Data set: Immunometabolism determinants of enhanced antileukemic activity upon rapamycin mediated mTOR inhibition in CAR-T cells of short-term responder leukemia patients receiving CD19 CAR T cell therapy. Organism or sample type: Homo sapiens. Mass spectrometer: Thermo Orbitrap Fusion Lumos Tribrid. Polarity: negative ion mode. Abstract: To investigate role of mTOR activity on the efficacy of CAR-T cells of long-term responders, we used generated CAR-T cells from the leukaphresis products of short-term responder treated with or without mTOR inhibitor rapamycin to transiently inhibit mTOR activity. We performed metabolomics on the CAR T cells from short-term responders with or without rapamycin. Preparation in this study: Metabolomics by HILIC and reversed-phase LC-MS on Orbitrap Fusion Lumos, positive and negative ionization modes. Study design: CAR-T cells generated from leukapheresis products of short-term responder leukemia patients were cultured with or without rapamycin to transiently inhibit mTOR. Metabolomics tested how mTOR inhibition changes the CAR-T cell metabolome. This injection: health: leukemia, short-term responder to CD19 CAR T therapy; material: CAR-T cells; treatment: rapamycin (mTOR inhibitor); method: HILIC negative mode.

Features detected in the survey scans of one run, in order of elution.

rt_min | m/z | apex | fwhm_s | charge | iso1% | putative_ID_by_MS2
10.80 | 387.026 | 6.6e5 | 4 | 1 | 12 |
10.81 | 89.024 | 5.9e5 | 10 | - | - | C3H5O3-
10.83 | 309.042 | 5.7e5 | 2 | 1 | 8 |
10.84 | 265.078 | 2.8e6 | 3 | 1 | 22 |
10.84 | 102.028 | 1.2e6 | 4 | 1 | 5 |
10.84 | 339.068 | 1.0e6 | 3 | - | - |
10.84 | 206.022 | 8.7e5 | 4 | 1 | 5 |
10.85 | 317.086 | 1.1e6 | 4 | 1 | 6 |
10.86 | 121.044 | 7.2e7 | 4 | 1 | 5 |
10.86 | 77.055 | 6.7e6 | 4 | 1 | 3 |
10.86 | 295.104 | 2.7e6 | 3 | 1 | 4 |
10.86 | 120.038 | 1.6e6 | 4 | - | - |
10.87 | 102.028 | 1.3e6 | 4 | 1 | 4 |
10.88 | 151.071 | 1.3e8 | 4 | 1 | 0 |
10.88 | 173.053 | 6.9e6 | 5 | - | - |
10.88 | 106.078 | 6.6e6 | 4 | - | - |
10.88 | 150.068 | 5.8e6 | 4 | - | - |
10.88 | 88.067 | 5.0e6 | 4 | - | - |
10.88 | 369.095 | 5.0e6 | 4 | - | - |
10.88 | 347.113 | 4.9e6 | 4 | - | - |
10.88 | 325.131 | 4.4e6 | 4 | - | - |
10.88 | 86.051 | 1.6e6 | 4 | - | - |
10.88 | 543.155 | 9.5e5 | 4 | - | - |
10.89 | 565.137 | 6.4e5 | 4 | - | - |
10.89 | 236.048 | 6.0e5 | 4 | - | - |
10.90 | 255.056 | 1.2e6 | 6 | 1 | 2 |
10.92 | 411.152 | 1.4e6 | 4 | 1 | 8 |
10.92 | 433.133 | 9.1e5 | 4 | 1 | 11 |
10.92 | 411.057 | 5.7e5 | 3 | 1 | 19 |
10.94 | 117.019 | 3.4e6 | 8 | 1 | 5 | C4H5O4-
10.94 | 73.030 | 9.1e5 | 5 | 1 | 4 |
10.94 | 161.046 | 7.7e5 | 5 | 1 | 7 | Meglutol, C6H10O5 [M-H]-
10.95 | 497.172 | 6.1e6 | 5 | 1 | 18 |
10.95 | 320.030 | 6.9e5 | 7 | 1 | 10 |
10.96 | 237.091 | 1.7e8 | 5 | 1 | 9 | C8H18N2O4S [M-H]-
10.96 | 475.190 | 2.9e6 | 3 | 1 | 19 |
10.96 | 287.994 | 2.6e6 | 11 | 1 | 13 |
10.96 | 119.035 | 1.1e6 | 7 | - | - |
10.97 | 145.051 | 8.5e5 | 4 | 1 | 9 | C6H9O4-
10.97 | 79.957 | 5.5e5 | 5 | - | - |
10.98 | 211.076 | 5.2e5 | 6 | 1 | 7 |
11.00 | 319.094 | 3.8e6 | 8 | 1 | 10 |
11.00 | 182.989 | 1.1e6 | 214 | 1 | 4 | C3HF6O2-
11.00 | 411.057 | 9.1e5 | 3 | 1 | 19 |
11.00 | 89.024 | 7.2e5 | 32 | - | - | C3H5O3-
11.01 | 112.986 | 3.4e6 | 49 | 1 | 2 | C2F3O2-
11.01 | 322.069 | 1.4e6 | 4 | 1 | 9 |
11.01 | 401.098 | 7.0e5 | 5 | 1 | 14 |
11.03 | 119.017 | 6.0e5 | 81 | - | - |
11.07 | 127.001 | 7.4e5 | 18 | - | - |
11.09 | 305.023 | 6.7e5 | 21 | 1 | 10 |
11.11 | 146.966 | 9.5e5 | 8 | - | - |
11.13 | 127.001 | 6.8e5 | 30 | - | - |
11.14 | 142.020 | 6.6e5 | 30 | - | - |
11.14 | 85.004 | 5.5e5 | 3 | - | - | C2HN2O2-
11.24 | 119.035 | 5.3e5 | 19 | - | - |
11.44 | 193.065 | 3.9e6 | 4 | 1 | 6 |
11.46 | 85.004 | 6.5e5 | 17 | - | - | C2HN2O2-
11.49 | 155.002 | 8.7e5 | 40 | - | - |
11.60 | 245.043 | 1.9e6 | 4 | 1 | 7 | C6H14O8P-
11.61 | 172.036 | 1.0e6 | 4 | - | - |
11.61 | 155.002 | 9.4e5 | 2 | - | - |
11.62 | 119.035 | 6.2e5 | 7 | - | - |
11.71 | 196.994 | 7.6e5 | 49 | 1 | 2 |
11.76 | 98.972 | 5.1e5 | 48 | - | - |
11.77 | 256.961 | 6.3e5 | 41 | - | - |
11.77 | 292.892 | 5.4e5 | 28 | - | - |
11.83 | 316.117 | 4.8e6 | 4 | 1 | 11 | C8H20NO6P [M+CH3COO]-
11.84 | 242.080 | 4.5e6 | 4 | 1 | 8 | C7H17NO6P-
11.84 | 402.165 | 9.2e5 | 4 | 1 | 13 |
11.84 | 121.044 | 6.6e5 | 75 | - | - |
11.85 | 145.062 | 1.8e7 | 7 | 1 | 6 | C5H9N2O3-
11.85 | 127.051 | 1.2e6 | 7 | 1 | 5 | C5H7N2O2-
11.85 | 319.027 | 1.1e6 | 7 | 1 | 11 |
11.85 | 128.035 | 5.1e5 | 7 | 1 | 5 | C5H6NO3-
11.86 | 313.113 | 1.7e6 | 6 | 1 | 10 |
11.89 | 104.035 | 1.7e6 | 2 | - | - | C3H6NO3-
11.89 | 227.065 | 1.2e6 | 9 | - | - |
11.94 | 179.056 | 8.8e6 | 4 | 1 | 7 |
11.94 | 239.077 | 7.8e6 | 4 | 1 | 9 | C8H15O8-
11.94 | 104.035 | 3.4e6 | 5 | 1 | 4 | C3H6NO3-
11.94 | 174.041 | 2.8e6 | 4 | 1 | 7 |
11.94 | 215.033 | 2.1e6 | 5 | 1 | 7 |
11.94 | 117.019 | 1.2e6 | 12 | 1 | 5 | C4H5O4-
11.94 | 284.099 | 7.6e5 | 4 | 1 | 10 |
11.95 | 131.046 | 6.1e5 | 2 | - | - |
11.97 | 119.035 | 6.6e5 | 23 | - | - |
12.00 | 155.002 | 9.2e5 | 4 | - | - |
12.00 | 213.049 | 5.7e5 | 11 | - | - |
12.01 | 131.046 | 3.9e6 | 4 | 1 | 5 |
12.01 | 113.036 | 5.4e5 | 10 | 1 | 4 |
12.04 | 214.049 | 9.1e6 | 4 | 1 | 5 | C5H13NO6P-
12.04 | 296.052 | 6.3e5 | 4 | 1 | 6 |
12.15 | 232.925 | 2.3e6 | 25 | - | - |
12.15 | 155.002 | 9.6e5 | 12 | - | - |
12.15 | 234.976 | 6.9e5 | 51 | 1 | 7 |
12.15 | 292.892 | 5.8e5 | 25 | - | - |
12.15 | 256.961 | 5.6e5 | 24 | - | - |
12.17 | 89.024 | 8.3e5 | 79 | - | - | C3H5O3-
12.17 | 232.979 | 5.1e5 | 27 | - | - |
12.18 | 98.972 | 5.9e5 | 27 | - | - |
12.20 | 172.958 | 3.4e6 | 29 | - | - |
12.20 | 154.947 | 6.2e5 | 30 | - | - |
12.22 | 117.019 | 1.2e6 | 24 | - | - | C4H5O4-
12.24 | 346.056 | 1.2e7 | 9 | 1 | 11 |
12.24 | 428.059 | 9.9e5 | 10 | 1 | 13 |
12.24 | 119.035 | 7.7e5 | 25 | - | - |
12.24 | 208.935 | 9.0e5 | 24 | - | - |
12.25 | 155.002 | 1.0e6 | 11 | 1 | 3 |
12.26 | 171.006 | 8.5e5 | 9 | 1 | 3 |
12.27 | 101.024 | 6.7e5 | 9 | 1 | 5 | C4H5O3-
12.33 | 323.029 | 3.3e6 | 8 | 1 | 10 |
12.33 | 116.929 | 5.5e5 | 21 | - | - |
12.35 | 96.970 | 6.4e5 | 9 | - | - |
12.38 | 138.971 | 8.3e5 | 9 | - | - |
12.38 | 168.028 | 7.2e5 | 6 | - | - |
12.39 | 337.063 | 1.6e6 | 4 | 1 | 12 |
12.39 | 359.045 | 6.6e5 | 4 | 1 | 10 |
12.40 | 146.046 | 5.1e7 | 5 | 1 | 6 | C5H8NO4-
12.40 | 102.056 | 4.4e6 | 5 | 1 | 4 |
12.40 | 128.035 | 4.0e6 | 5 | 1 | 5 | C5H6NO3-
12.40 | 315.081 | 3.6e6 | 3 | 1 | 11 |
12.43 | 266.005 | 1.3e6 | 3 | 1 | 5 |
12.43 | 347.040 | 6.2e5 | 7 | 1 | 10 |
12.44 | 78.959 | 2.5e6 | 2 | - | - |
12.44 | 306.077 | 6.0e5 | 5 | 1 | 10 |
12.45 | 78.959 | 4.1e6 | 2 | - | - |
12.45 | 244.023 | 1.7e6 | 3 | 1 | 5 | C5H11NO8P-
12.45 | 229.012 | 6.1e5 | 7 | 1 | 6 |
12.46 | 111.009 | 6.3e5 | 8 | - | - | C5H3O3-
12.47 | 96.970 | 2.0e7 | 3 | - | - |
12.48 | 78.959 | 1.0e7 | 3 | - | - |
12.51 | 78.959 | 1.2e7 | 8 | - | - |
12.51 | 176.936 | 7.7e6 | 12 | - | - |
12.51 | 198.918 | 7.7e5 | 24 | - | - |
12.51 | 194.039 | 6.1e5 | 52 | - | - |
12.51 | 196.895 | 5.5e5 | 11 | - | - |
12.51 | 414.846 | 5.4e5 | 6 | 1 | 7 |
12.52 | 96.970 | 2.4e7 | 8 | 1 | 0 | H2O4P-
12.52 | 195.045 | 2.0e7 | 52 | 1 | 7 |
12.52 | 194.947 | 1.5e7 | 11 | 1 | 0 |
12.52 | 191.020 | 1.2e7 | 51 | 1 | 6 | Citric acid, C6H8O7 [M-H]-
12.52 | 292.924 | 3.9e6 | 8 | - | - |
12.52 | 254.913 | 2.6e6 | 16 | - | - |
12.52 | 314.906 | 1.9e6 | 13 | - | - |
12.52 | 216.928 | 1.9e6 | 23 | - | - |
12.52 | 334.880 | 1.3e6 | 8 | 1 | 5 |
12.52 | 119.035 | 9.9e5 | 24 | - | - |
12.52 | 412.883 | 9.0e5 | 11 | - | - |
12.52 | 236.903 | 7.5e5 | 14 | - | - |
12.52 | 111.009 | 6.6e5 | 22 | - | - | C5H3O3-
12.52 | 114.028 | 5.7e5 | 13 | - | - |
12.56 | 336.888 | 6.1e5 | 26 | - | - |
12.59 | 132.030 | 3.1e6 | 12 | 1 | 5 | C4H7NO4 [M-H]-
12.63 | 322.045 | 5.6e5 | 8 | 1 | 10 |
12.65 | 96.970 | 1.6e7 | 12 | - | - | H2O4P-
12.65 | 78.959 | 7.6e6 | 3 | - | - |
12.66 | 362.051 | 1.3e6 | 7 | 1 | 11 |
12.66 | 155.002 | 5.4e5 | 2 | - | - |
12.69 | 558.065 | 8.6e5 | 4 | 1 | 17 | C15H22N5O14P2-
12.70 | 78.959 | 6.4e6 | 4 | - | - |
12.71 | 174.947 | 1.3e6 | 26 | - | - |
12.72 | 78.959 | 6.2e6 | 8 | - | - |
12.74 | 154.975 | 6.3e5 | 7 | 1 | 3 |
12.75 | 155.002 | 5.5e5 | 5 | - | - |
12.75 | 333.059 | 2.2e6 | 4 | 1 | 9 | C9H18O11P-
12.75 | 606.075 | 1.4e6 | 4 | 1 | 20 |
12.79 | 96.970 | 1.0e7 | 4 | - | - |
12.79 | 155.002 | 5.6e5 | 6 | - | - |
12.81 | 78.959 | 4.5e6 | 3 | - | - |
12.81 | 173.104 | 5.7e5 | 9 | - | - |
12.82 | 96.961 | 2.3e6 | 8 | - | - |
12.83 | 96.969 | 8.7e6 | 2 | - | - |
12.84 | 337.083 | 7.5e5 | 4 | 1 | 10 |
12.86 | 96.961 | 1.3e7 | 3 | - | - |
12.86 | 96.969 | 6.8e6 | 2 | - | - |
12.86 | 112.986 | 1.6e6 | 3 | - | - | C2F3O2-
12.88 | 78.959 | 3.0e6 | 2 | - | - |
12.89 | 96.961 | 2.0e7 | 5 | 1 | 0 |
12.89 | 194.928 | 1.6e6 | 3 | - | - |
12.89 | 194.937 | 1.0e6 | 6 | - | - |
12.90 | 565.048 | 5.7e5 | 4 | 1 | 18 | Uridine diphosphate glucose, C15H24N2O17P2 [M-H]-
12.91 | 78.959 | 2.7e6 | 4 | - | - |
12.91 | 111.009 | 5.9e5 | 28 | - | - | C5H3O3-
12.94 | 354.061 | 1.5e6 | 4 | 1 | 11 |
12.96 | 96.969 | 6.7e6 | 6 | - | - | H2O4P-
12.96 | 78.959 | 3.1e6 | 4 | - | - |
13.00 | 338.067 | 8.0e5 | 4 | 1 | 11 |
13.01 | 96.970 | 6.2e6 | 2 | - | - |
13.07 | 141.017 | 3.4e6 | 128 | - | - |
13.08 | 78.959 | 2.7e6 | 2 | - | - |
13.10 | 78.959 | 2.6e6 | 3 | - | - |
13.16 | 78.959 | 2.4e6 | 18 | - | - |
13.17 | 96.970 | 5.4e6 | 9 | - | - |
13.27 | 133.014 | 1.2e6 | 31 | - | - | Malic acid, C4H6O5 [M-H]-
13.32 | 96.970 | 3.9e6 | 9 | - | - |
13.44 | 78.959 | 1.3e6 | 4 | - | - |
13.45 | 172.958 | 1.0e6 | 117 | - | - |
13.47 | 89.025 | 8.6e5 | 4 | - | - | C3H5O3-
13.48 | 96.970 | 2.7e6 | 7 | - | - |
